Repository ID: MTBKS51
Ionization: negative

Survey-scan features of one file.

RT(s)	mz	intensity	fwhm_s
941	189.851	1.2e1	3
942	485.300	3.0e1	6
942	376.723	1.6e1	7
942	136.897	3.5e1	6
942	174.867	2.8e1	11
942	421.239	1.1e1	3
942	258.795	1.1e1	5
942	169.874	1.0e1	4
943	308.752	2.3e1	9
943	372.703	1.0e1	7
943	273.790	1.3e1	7
943	457.315	1.2e1	3
944	763.582	1.9e1	7
944	637.152	1.3e1	5
944	887.554	1.9e1	4
944	599.382	8.1e0	6
945	1031.523	2.9e1	4
945	183.857	1.2e1	6
945	710.524	8.1e0	3
946	114.934	3.5e1	3
946	234.816	3.3e1	4
946	949.567	2.7e1	3
946	174.861	2.5e1	4
947	208.825	1.6e1	4
947	172.869	1.2e1	5
947	359.164	9.1e0	3
948	113.928	4.9e1	41
948	325.187	4.1e1	20
948	234.820	3.0e1	6
948	714.194	1.7e1	6
948	201.858	3.2e1	10
948	808.467	9.1e0	4
949	465.332	1.8e1	8
949	283.778	1.7e1	5
949	481.352	1.4e1	4
950	356.166	2.7e1	3
950	357.160	2.6e1	5
950	299.774	2.5e1	6
950	406.275	2.3e1	3
950	834.509	1.9e1	4
951	101.934	5.5e1	7
951	234.825	3.3e1	2
951	218.822	2.8e1	7
951	613.394	2.2e1	3
951	407.268	1.2e1	6
951	283.789	1.3e1	5
952	852.517	2.0e1	4
952	837.511	8.1e0	4
952	176.855	1.1e1	4
953	925.241	2.7e1	11
953	409.285	2.5e1	4
953	208.822	2.0e1	4
953	851.517	3.9e1	4
953	374.718	1.5e1	7
954	184.865	4.1e1	18
954	1031.547	1.6e1	4
954	406.676	1.2e1	3
954	125.929	4.4e1	38
954	339.202	1.2e1	5
954	160.920	6.1e0	7
955	290.789	1.0e1	7
955	169.882	6.5e0	4
955	274.790	2.5e1	4
955	637.159	1.4e1	5
955	761.472	1.4e1	4
956	136.894	4.0e1	43
957	961.605	2.3e1	5
957	805.624	1.3e1	4
957	141.927	1.1e1	4
957	219.835	8.7e0	4
957	167.866	8.1e0	4
957	114.940	3.1e1	6
957	378.708	1.3e1	3
958	453.341	3.2e1	4
958	263.170	2.8e1	6
958	763.584	1.5e1	4
958	789.529	3.5e1	7
958	374.722	1.6e1	5
958	316.776	1.6e1	4
959	293.186	3.6e1	4
959	499.360	2.1e1	4
959	183.856	1.5e1	4
960	197.860	1.7e1	5
960	714.203	1.3e1	4
960	310.754	1.2e1	5
960	683.512	3.2e1	5
960	176.852	8.1e0	3
961	144.924	4.0e1	11
961	202.863	1.6e1	4
961	217.853	1.2e1	4
961	267.791	8.0e0	2
962	697.474	1.4e1	6
962	410.292	1.1e1	3
962	120.900	7.8e0	4
963	114.936	2.8e1	8
964	136.895	3.6e1	4
964	406.275	2.6e1	5
964	691.535	1.6e1	4
964	714.174	1.5e1	3
964	162.837	9.1e0	6
964	263.164	1.8e1	4
964	637.145	1.4e1	7
965	725.438	2.1e1	3
965	468.336	1.8e1	5
965	126.935	8.1e0	19
965	174.865	1.7e1	4
965	383.721	1.5e1	4
965	167.872	8.1e0	3
966	118.899	1.5e1	5
966	465.349	1.8e1	4
966	195.819	1.2e1	6
966	160.841	8.1e0	6
967	216.858	2.8e1	3
967	655.519	3.7e1	11
967	913.577	1.2e1	3
967	102.931	1.2e1	5
967	1001.274	9.6e0	4
967	123.905	7.1e0	5
968	136.892	3.7e1	3
968	325.183	3.0e1	8
968	222.843	1.3e1	5
968	903.683	9.1e0	3
968	184.866	3.9e1	6
968	197.855	2.0e1	4
968	327.263	1.8e1	5
968	141.928	9.1e0	3
969	272.791	1.2e1	8
969	306.752	1.5e1	7
969	183.857	1.5e1	3
970	201.857	3.8e1	6
970	925.237	2.3e1	5
970	407.274	1.4e1	4
970	210.821	8.9e0	5
970	132.990	5.1e0	5
971	926.226	2.2e1	3
971	118.926	2.2e1	6
971	468.316	1.2e1	7
971	685.513	4.1e1	3
971	901.670	2.4e1	9
972	136.895	4.4e1	5
972	218.822	2.3e1	4
972	102.935	2.0e1	4
972	263.167	1.8e1	6
972	135.893	1.4e1	6
972	641.431	1.3e1	2
972	457.314	7.1e0	6
973	481.336	4.9e1	6
973	406.278	3.3e1	7
973	499.365	8.1e0	5
973	160.845	1.4e1	4
973	409.273	1.3e1	7
974	714.558	5.1e1	7
974	183.858	1.4e1	10
974	218.829	3.8e1	4
974	763.575	3.3e1	10
974	590.399	1.5e1	3
974	197.809	1.5e1	9
975	234.824	4.4e1	5
975	182.877	8.1e0	7
975	293.181	3.7e1	11
975	216.859	3.2e1	4
976	627.443	2.5e1	6
976	263.162	2.1e1	3
976	186.867	6.1e0	6
976	118.927	1.7e1	3
977	184.865	3.5e1	8
977	136.893	3.5e1	3
977	926.244	2.3e1	3
977	483.330	7.1e0	5
977	310.748	1.0e1	2
977	176.859	8.3e0	4
977	213.863	7.1e0	4
977	693.514	6.1e0	5
978	201.858	4.1e1	6
978	713.178	2.9e1	12
978	482.341	1.3e1	3
978	195.812	1.0e1	3
978	590.389	8.1e0	3
978	453.335	2.6e1	4
978	925.231	1.9e1	4
979	741.430	5.3e1	3
979	485.295	2.8e1	4
979	467.316	2.1e1	5
979	743.441	2.0e1	4
979	574.434	2.8e1	6
979	481.323	2.2e1	4
979	160.842	1.8e1	2
980	675.251	1.9e1	3
980	692.529	1.0e1	3
980	144.923	4.1e1	17
980	145.930	1.2e1	5
981	669.258	4.3e1	4
981	636.257	3.6e1	4
981	635.248	2.4e1	6
981	687.264	2.4e1	5
981	703.259	2.2e1	2
981	655.275	2.9e1	3
982	144.925	5.3e1	24
982	481.332	2.7e1	5
982	902.675	2.4e1	8
982	407.262	1.3e1	4
983	903.701	1.2e1	3
983	437.324	1.2e1	8
983	707.495	6.1e0	5
983	954.547	4.2e1	5
983	123.901	6.1e0	3
983	790.193	5.5e0	3
984	881.492	1.6e1	4
984	136.895	3.5e1	7
984	467.330	1.7e1	5
985	184.868	2.9e1	10
985	841.471	1.3e1	5
985	383.704	8.7e0	4
985	216.857	2.1e1	8
985	132.876	5.1e0	4
986	293.187	3.3e1	4
986	406.277	2.7e1	11
986	959.583	1.8e1	4
986	197.857	1.8e1	6
986	135.900	1.1e1	4
986	201.862	3.4e1	4
986	485.286	2.7e1	8
986	574.452	2.2e1	3
986	927.250	1.4e1	4
986	682.502	1.2e1	4
987	234.823	4.8e1	16
987	263.165	2.5e1	4
987	805.637	1.6e1	6
987	807.648	9.1e0	4
987	293.182	3.5e1	4
987	294.181	1.1e1	4
987	699.534	7.1e0	7
988	117.922	5.3e1	4
988	218.828	2.5e1	10
988	497.323	1.7e1	4
988	235.822	1.2e1	3
988	468.340	6.1e0	5
989	763.586	3.5e1	11
989	613.455	2.9e1	5
989	713.499	2.5e1	3
989	197.807	1.2e1	3
989	639.489	1.1e1	4
990	901.686	3.1e1	8
990	160.847	1.9e1	6
991	509.342	2.2e1	6
991	596.355	1.1e1	3
991	1002.262	6.1e0	4
991	325.181	2.0e1	5
991	614.467	1.7e1	5
991	425.107	8.1e0	3
991	145.925	8.1e0	6
992	120.999	1.7e1	6
992	457.151	6.7e0	4
993	901.674	3.9e1	23
993	669.482	3.2e1	4
993	118.900	1.4e1	6
994	779.431	1.7e1	5
994	713.195	2.8e1	6
994	197.810	2.4e1	5
994	697.492	2.0e1	4
995	714.491	2.0e1	7
995	125.899	9.3e0	5
995	114.936	2.4e1	10
995	195.814	1.5e1	3
995	132.923	1.0e1	4
995	715.173	8.1e0	5
996	485.299	3.4e1	5
996	684.507	2.5e1	4
996	960.596	1.1e1	5
996	176.846	8.4e0	4
997	481.333	2.5e1	4
997	700.182	1.3e1	4
997	486.283	9.1e0	3
997	682.191	5.1e0	4
998	518.966	9.1e0	5
998	764.568	2.5e1	4
998	118.932	1.6e1	5
998	529.316	7.1e0	6
999	691.541	2.6e1	6
999	681.524	2.5e1	5
999	406.268	2.4e1	5
999	195.811	1.0e1	6
1000	805.623	3.5e1	5
1000	234.827	3.4e1	3
1000	509.353	1.2e1	5
1000	657.493	4.6e0	6
1000	763.575	4.6e1	11
1000	202.856	1.0e1	5
1001	325.188	2.6e1	4
1001	406.277	2.3e1	8
1001	102.937	1.5e1	7
1001	184.866	2.3e1	4
1001	453.320	1.9e1	3
1001	697.510	1.7e1	5
1002	113.927	4.8e1	31
1002	926.227	1.8e1	3
1002	197.861	1.4e1	4
1002	222.839	1.3e1	5
1002	123.905	9.1e0	5
1003	293.178	2.4e1	7
1003	220.827	1.4e1	6
1003	683.509	4.6e1	15
1003	293.185	2.0e1	6
1003	118.927	1.0e1	7
1003	518.957	6.1e0	5
1004	764.583	2.6e1	6
1004	407.275	9.3e0	5
1004	195.824	6.1e0	4
1005	216.857	1.8e1	7
1005	424.333	1.3e1	6
1005	710.581	7.1e0	3
1005	629.424	6.1e0	4
1005	873.669	6.1e0	4
1005	717.573	2.4e1	4
1005	222.843	1.8e1	3
1005	125.928	1.6e1	4
1005	219.822	1.1e1	7
1005	466.324	1.1e1	5
1006	691.535	3.0e1	6
1006	887.672	1.0e1	5
1006	132.924	9.7e0	6
1006	486.299	9.0e0	5
1007	805.626	3.8e1	8
1007	184.863	2.2e1	6
1007	176.842	7.1e0	5
1007	383.714	6.1e0	5
1007	902.690	1.6e1	3
1008	201.858	3.1e1	7
1008	102.937	1.6e1	3
1008	118.901	1.1e1	2
1008	572.431	4.2e1	5
1008	693.535	1.8e1	8
1008	125.932	1.3e1	5
1008	479.354	1.1e1	4
1008	501.138	5.1e0	4
1009	325.186	2.6e1	6
1009	178.850	1.1e1	4
1009	197.863	1.0e1	8
1009	423.332	1.2e1	5
1009	137.891	1.2e1	8
1009	233.161	6.1e0	5
1010	407.265	1.1e1	4
1010	668.513	7.5e0	3
1010	764.583	3.2e1	3
1010	182.986	1.5e1	3
1010	645.516	1.4e1	6
1011	263.164	2.1e1	4
1011	118.933	1.2e1	7
1011	421.216	6.3e0	5
1011	144.923	4.0e1	11
1011	406.273	2.9e1	6
1011	639.472	2.0e1	5
1011	118.904	1.2e1	9
1011	735.495	9.1e0	4
1012	695.536	2.0e1	6
1012	705.492	1.1e1	6
1012	805.619	4.5e1	5
1012	669.504	3.3e1	3
1012	684.516	2.2e1	6
1012	135.896	2.1e1	10
1012	791.218	5.1e0	6
1013	699.510	2.0e1	7
1013	717.571	2.0e1	9
1013	697.523	4.3e1	7
1013	234.824	3.9e1	13
1013	293.178	2.8e1	7
1013	915.636	1.8e1	4
1013	693.551	1.2e1	6
1014	481.342	4.1e1	4
1014	202.858	1.5e1	7
1014	145.923	7.0e0	5
1014	925.234	3.1e1	7
1014	216.854	1.7e1	5
1015	218.825	3.2e1	5
1015	751.587	6.1e0	6
1015	176.843	4.1e0	3
1016	465.333	4.9e1	4
1016	806.625	2.9e1	4
1016	713.179	2.6e1	7
1016	681.533	1.8e1	4
1016	902.662	1.2e1	4
1016	150.892	8.1e0	5
1017	125.930	1.8e1	7
1017	459.333	9.8e0	5
1017	198.862	1.3e1	6
1018	184.868	2.9e1	9
1018	835.528	2.1e1	4
1018	777.399	2.0e1	4
1019	808.489	5.0e1	3
1019	613.326	4.9e1	4
1019	653.364	4.5e1	3
1019	277.217	2.9e1	3
1019	693.395	2.6e1	3
1019	833.499	1.8e1	5
1019	368.982	1.1e1	4
1019	784.469	4.3e1	3
1019	837.512	2.2e1	4
1019	675.348	1.7e1	3
1019	747.517	1.6e1	6
1019	265.155	1.0e1	5
